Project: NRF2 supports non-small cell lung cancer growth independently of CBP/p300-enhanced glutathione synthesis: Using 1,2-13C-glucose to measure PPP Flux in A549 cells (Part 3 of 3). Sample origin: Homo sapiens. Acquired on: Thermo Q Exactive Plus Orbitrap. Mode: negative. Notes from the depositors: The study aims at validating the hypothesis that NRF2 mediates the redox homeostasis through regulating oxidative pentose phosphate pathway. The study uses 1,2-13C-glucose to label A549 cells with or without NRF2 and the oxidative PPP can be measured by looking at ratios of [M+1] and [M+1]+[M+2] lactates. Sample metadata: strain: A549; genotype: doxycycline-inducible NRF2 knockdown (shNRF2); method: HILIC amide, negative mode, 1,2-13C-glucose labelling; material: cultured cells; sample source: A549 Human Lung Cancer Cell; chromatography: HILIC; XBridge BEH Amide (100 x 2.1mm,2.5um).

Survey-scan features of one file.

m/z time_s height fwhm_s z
797.042 278 4.0e6 4 -
222.062 278 1.5e6 3 -
87.007 278 1.5e6 3 -
305.009 278 1.2e6 4 -
305.038 278 9.6e5 4 -
468.994 278 8.6e5 3 -
387.272 278 8.6e5 6 -
223.127 278 7.0e5 8 -
126.995 278 5.3e5 6 -
687.007 278 5.1e5 2 -
95.980 278 4.8e5 9 -
214.033 278 2.2e6 2 -
125.023 278 9.4e5 3 -
783.026 278 8.3e5 3 -
79.450 278 7.4e5 2 -
320.025 278 6.5e5 2 -
879.045 278 5.5e5 3 -
386.993 278 5.1e5 3 -
318.018 279 4.6e6 2 -
701.024 279 3.9e6 4 -
61.227 279 3.8e6 4 -
400.021 279 3.3e6 2 1
482.025 279 2.9e6 2 1
564.028 279 2.3e6 2 1
646.032 279 1.3e6 2 -
387.005 279 1.0e6 4 -
221.999 279 7.2e5 2 -
539.022 279 5.7e5 4 -
222.911 279 5.7e5 4 -
293.012 279 5.3e5 6 -
181.009 279 4.3e5 4 -
70.338 279 1.8e6 4 -
798.046 279 1.0e6 4 -
728.035 279 9.9e5 1 -
469.064 279 8.6e5 4 -
223.031 279 7.9e5 4 -
386.777 279 7.6e5 4 -
82.002 279 7.2e5 5 -
386.006 279 5.0e5 1 -
468.696 279 4.4e5 3 -
370.011 279 3.9e5 4 -
304.003 279 3.9e5 3 -
154.011 279 1.1e6 2 -
304.849 279 8.8e5 4 -
68.781 279 3.4e5 1 -
99.005 279 8.0e5 16 -
459.960 279 5.7e5 2 -
223.005 279 3.9e5 2 -
610.970 280 5.1e6 2 1
714.956 280 2.2e6 1 -
514.951 280 1.9e6 2 -
692.974 280 1.2e6 2 -
580.960 280 9.9e5 1 -
596.955 280 9.7e5 2 -
774.893 280 5.1e5 1 -
550.949 280 1.6e6 2 -
273.971 280 6.4e5 2 -
179.038 280 5.0e5 2 -
681.900 280 4.7e5 2 -
129.055 280 3.4e5 2 -
140.962 280 5.0e6 2 -
350.945 280 5.0e6 3 -
141.011 280 4.8e6 2 -
588.905 280 4.7e6 2 -
432.948 280 2.6e6 3 1
670.909 280 2.1e6 2 -
599.896 280 1.8e6 2 -
528.926 280 1.7e6 2 -
492.886 280 1.5e6 3 -
569.927 280 1.5e6 1 -
610.930 280 1.2e6 2 -
487.924 280 1.1e6 1 -
670.866 280 8.9e5 2 -
468.946 280 7.2e5 2 -
295.953 280 5.6e5 1 -
692.890 280 4.8e5 2 -
633.890 280 4.4e5 1 -
566.840 280 4.9e6 3 -
558.894 280 1.5e6 2 -
607.841 280 1.2e6 2 -
470.821 280 9.4e5 3 -
730.846 280 9.4e5 3 -
659.834 280 8.5e5 2 -
618.874 280 8.0e5 1 -
790.783 280 6.2e5 3 -
547.904 280 6.0e5 2 -
484.920 281 3.1e6 3 -
473.845 281 3.0e6 2 -
495.869 281 2.4e6 2 -
648.843 281 2.2e6 2 -
454.868 281 2.0e6 3 -
410.883 281 2.0e6 3 -
544.858 281 1.6e6 3 -
522.876 281 1.5e6 3 -
629.865 281 1.3e6 2 -
544.816 281 1.2e6 2 -
708.781 281 1.2e6 3 -
596.809 281 1.2e6 2 -
588.864 281 1.2e6 2 -
686.798 281 1.1e6 2 -
388.901 281 1.0e6 3 -
697.747 281 8.1e5 2 -
384.822 281 7.6e5 3 -
768.719 281 7.3e5 2 -
574.889 281 6.9e5 3 -
517.892 281 6.8e5 2 -
477.828 281 6.7e5 2 -
518.830 281 6.2e5 2 -
615.787 281 5.7e5 2 -
552.824 281 5.1e5 3 -
161.956 281 4.6e5 3 -
344.900 281 4.2e5 3 -
262.897 281 3.6e5 2 -
525.838 281 2.5e6 3 1
555.807 281 2.0e6 2 -
536.870 281 1.1e6 2 -
667.779 281 9.4e5 2 -
636.785 281 7.8e5 2 -
465.900 281 7.6e5 2 -
664.816 281 7.5e5 3 -
637.810 281 6.5e5 2 -
496.806 281 6.4e5 2 -
464.859 281 5.9e5 2 -
559.831 281 5.7e5 2 -
700.835 281 4.6e5 1 -
530.842 281 3.9e5 3 -
246.960 281 4.5e6 4 -
418.891 281 2.9e6 4 -
98.973 281 2.8e6 6 -
328.880 281 2.8e6 3 -
582.772 281 2.2e6 2 -
429.840 281 1.5e6 2 -
426.857 281 1.4e6 3 -
587.797 281 1.1e6 3 -
473.804 281 9.5e5 2 -
784.692 281 8.7e5 2 -
577.830 281 8.2e5 2 -
675.724 281 7.6e5 2 -
425.836 281 7.2e5 2 -
228.949 281 5.9e5 3 -
443.877 281 5.8e5 2 -
369.860 281 5.7e5 3 -
344.830 281 4.8e5 2 -
502.814 281 4.7e5 2 -
567.777 281 4.4e5 2 -
642.751 282 4.9e6 2 -
302.903 282 3.9e6 4 -
511.801 282 3.8e6 2 -
544.774 282 3.4e6 3 -
391.842 282 3.3e6 2 -
340.859 282 3.0e6 3 -
560.790 282 2.9e6 2 -
549.799 282 2.8e6 2 -
527.817 282 2.5e6 2 -
664.734 282 2.4e6 2 -
284.916 282 2.4e6 3 -
571.781 282 2.3e6 2 -
443.835 282 2.2e6 3 -
538.808 282 2.1e6 2 -
402.833 282 1.9e6 2 -
631.760 282 1.7e6 2 -
362.841 282 1.6e6 3 -
585.776 282 1.5e6 2 -
762.711 282 1.5e6 2 -
418.849 282 1.3e6 2 -
413.866 282 1.2e6 3 -
604.754 282 1.1e6 2 -
516.826 282 1.0e6 2 -
696.764 282 9.9e5 2 -
746.736 282 9.6e5 3 -
740.729 282 9.5e5 2 -
577.872 282 9.1e5 3 -
686.715 282 8.7e5 2 -
713.722 282 8.6e5 2 -
322.848 282 8.1e5 3 -
645.756 282 7.8e5 3 -
680.749 282 7.8e5 2 -
404.875 282 7.5e5 3 -
658.767 282 7.5e5 2 -
618.832 282 6.9e5 2 -
669.758 282 6.4e5 2 -
565.815 282 6.3e5 2 -
724.713 282 6.2e5 2 -
470.904 282 6.1e5 3 -
529.863 282 5.7e5 2 -
442.817 282 5.6e5 1 -
431.826 282 5.0e5 1 -
360.874 282 4.6e5 3 -
729.738 282 4.5e5 2 -
585.817 282 3.9e5 2 -
176.931 282 3.6e5 2 -
414.845 282 3.5e5 1 -
620.769 282 5.3e6 2 -
440.831 282 3.9e6 2 -
280.921 282 3.8e6 3 -
489.819 282 3.4e6 2 -
342.979 282 3.2e6 3 -
242.965 282 2.9e6 4 -
503.814 282 2.8e6 3 -
533.783 282 2.7e6 2 -
318.877 282 2.4e6 4 -
626.777 282 2.3e6 3 -
514.805 282 2.1e6 3 -
421.853 282 2.0e6 2 -
609.778 282 2.0e6 2 -
574.785 282 1.9e6 2 -
467.837 282 1.8e6 2 -
593.763 282 1.7e6 2 -
582.813 282 1.7e6 3 -
448.839 282 1.4e6 3 -
718.747 282 1.4e6 2 -
288.887 282 1.1e6 3 -
366.919 282 1.0e6 3 -
653.742 282 9.8e5 2 -
626.861 282 9.5e5 3 -
702.731 282 9.2e5 2 -
480.833 282 7.3e5 2 -
266.905 282 6.6e5 3 -
460.818 282 6.2e5 3 -
724.755 282 5.8e5 2 -
465.858 282 5.7e5 2 -
458.851 282 5.5e5 3 -
806.674 282 5.1e5 2 -
254.926 282 5.1e5 4 -
488.861 282 4.3e5 2 -
328.963 282 3.8e5 3 -
141.032 282 3.7e5 3 -
125.042 282 5.2e6 1 -
220.899 282 4.1e6 4 -
306.898 282 2.0e6 4 -
160.961 282 1.9e6 4 -
262.980 282 8.7e5 3 -
514.847 282 8.7e5 3 -
656.746 282 7.8e5 2 -
218.932 282 7.4e5 4 -
175.035 282 6.8e5 2 -
634.764 282 5.6e5 2 -
482.800 282 5.0e5 3 -
141.071 282 2.5e6 5 -
186.938 282 9.6e5 3 -
563.794 282 9.4e5 2 -
424.858 282 9.3e5 2 -
454.826 282 8.7e5 2 -
512.993 282 6.8e5 2 -
495.827 282 6.6e5 2 -
476.849 282 6.1e5 1 -
525.796 282 5.6e5 2 -
528.884 282 4.8e5 1 -
289.049 283 2.8e6 2 1
348.987 283 2.3e6 2 -
446.881 283 1.7e6 2 -
468.863 283 1.6e6 2 -
506.818 283 1.5e6 2 -
604.795 283 1.2e6 2 -
490.928 283 1.1e6 2 -
492.824 283 9.9e5 2 -
324.885 283 8.5e5 3 -
435.848 283 7.8e5 1 -
453.056 283 7.3e5 1 -
648.759 283 6.7e5 1 -
252.968 283 6.6e5 2 -
550.866 283 6.3e5 1 -
383.856 283 6.2e5 2 -
528.800 283 6.1e5 1 -
572.931 283 5.0e5 2 -
530.821 283 5.0e5 2 -
541.812 283 4.3e5 2 -
579.809 283 3.6e5 1 -
154.927 283 3.6e5 4 -
266.984 283 5.0e6 2 -
326.922 283 2.4e6 2 -
371.053 283 1.7e6 2 -
244.918 283 1.7e6 2 -
408.925 283 1.6e6 2 -
430.990 283 1.4e6 2 -
588.821 283 6.5e5 2 -
265.983 283 5.8e5 2 -
338.892 283 4.4e5 3 -
334.972 283 4.2e5 2 -
193.030 283 4.2e5 1 -
207.046 283 3.4e6 2 -
184.980 283 3.0e6 2 -
304.940 283 2.1e6 2 -
245.002 283 2.0e6 2 -
364.878 283 1.4e6 2 -
481.832 283 7.2e5 1 -
204.925 283 6.9e5 2 -
470.841 283 6.1e5 1 -
275.034 283 5.5e5 1 -
386.943 283 5.3e5 2 -
552.803 283 5.2e5 2 -
290.924 283 4.4e5 2 -
519.829 283 4.3e5 2 -
286.929 283 4.2e5 2 -
222.936 283 2.8e6 2 -
554.823 283 1.7e6 4 -
124.041 283 1.7e6 2 -
111.026 283 1.4e6 2 -
560.831 283 1.2e6 3 -
148.982 283 6.5e5 2 -
161.997 283 5.7e5 3 -
674.782 283 5.3e5 3 -
508.839 283 4.5e5 2 -
144.987 283 4.1e5 2 -
88.039 284 5.0e6 5 -
538.850 284 6.5e5 1 -
182.943 284 2.7e6 2 -
532.841 284 1.3e6 2 -
296.895 284 9.7e5 2 -
652.801 284 5.0e5 2 -
258.038 284 4.9e5 2 -
412.883 284 3.8e6 2 -
563.124 284 2.1e6 2 1
189.040 284 7.7e5 2 -
345.142 284 4.5e5 2 -
316.910 284 3.9e5 3 -
193.014 284 3.5e5 1 -
61.017 284 4.5e6 2 -
321.088 284 6.9e5 2 -
80.962 284 5.3e5 6 -
232.902 284 3.4e5 3 -
134.016 285 4.0e6 1 -
329.030 285 3.4e6 3 1
158.924 285 2.6e6 2 -
166.985 285 2.1e6 2 -
334.880 285 1.7e6 2 -
278.950 285 1.5e6 1 -
414.846 285 1.3e6 1 -
165.018 285 1.2e6 2 -
161.008 285 1.0e6 4 -
73.028 285 6.7e5 150 -
241.002 285 4.1e5 2 -
337.906 285 3.8e5 3 -
117.018 285 4.6e6 8 1
209.009 285 3.6e6 2 1
254.913 285 2.6e6 3 -
306.077 285 2.4e6 5 1
236.902 285 8.5e5 2 -
74.023 285 6.4e5 39 -
234.029 285 6.0e5 2 -
232.022 285 5.4e5 3 -
146.045 285 4.5e5 6 -
136.023 285 1.0e6 2 -
193.026 285 5.5e5 8 -
253.039 285 3.8e5 2 -
318.047 285 3.8e5 2 -
377.114 286 2.2e6 2 1
266.968 286 1.7e6 3 1
138.979 286 1.1e6 3 -
140.986 286 6.4e5 3 -
236.957 286 5.0e5 3 -
327.992 286 3.6e5 2 -
115.002 286 4.0e6 2 -
403.998 286 2.5e6 2 -
379.120 286 2.1e6 3 1
402.995 286 1.9e6 2 -
406.005 286 1.8e6 2 1
261.029 286 1.8e6 2 -
268.974 286 1.1e6 3 -
230.015 286 9.1e5 2 1
197.894 286 8.5e5 4 1
193.035 286 4.6e5 3 -
238.964 286 3.5e5 2 -
405.002 286 1.2e6 2 -
91.030 286 1.1e6 4 -
303.035 286 1.0e6 3 -
163.024 286 7.4e5 4 -
308.083 286 4.1e5 5 -
82.953 286 4.1e5 6 -
203.067 286 3.5e5 2 -
305.043 286 2.6e6 3 2
304.540 286 2.5e6 2 -
303.537 286 2.2e6 2 -
149.008 286 1.2e6 4 -
631.067 286 1.1e6 2 -
632.070 286 1.1e6 2 -
67.900 286 7.9e5 2 -
259.022 286 7.6e5 2 -
630.064 286 7.4e5 2 -
306.547 286 6.7e5 2 -
302.534 286 6.6e5 2 -
629.060 286 5.2e5 2 -
179.019 286 5.0e5 3 -
90.046 286 4.8e5 10 -
175.946 286 4.4e5 5 -
606.075 287 4.0e6 2 -
136.023 287 1.4e6 1 -
140.906 287 1.2e6 2 -
146.904 287 1.1e6 2 -
67.677 287 9.1e5 2 -
633.074 287 8.1e5 2 1
67.789 287 7.0e5 2 -
178.884 287 6.9e5 4 -
67.566 287 6.3e5 2 -
195.050 287 5.6e5 5 -
131.034 287 4.3e5 3 -
275.045 287 4.0e5 2 -
243.099 287 4.0e5 2 -
242.881 287 4.0e5 2 -
68.012 287 3.5e5 2 -
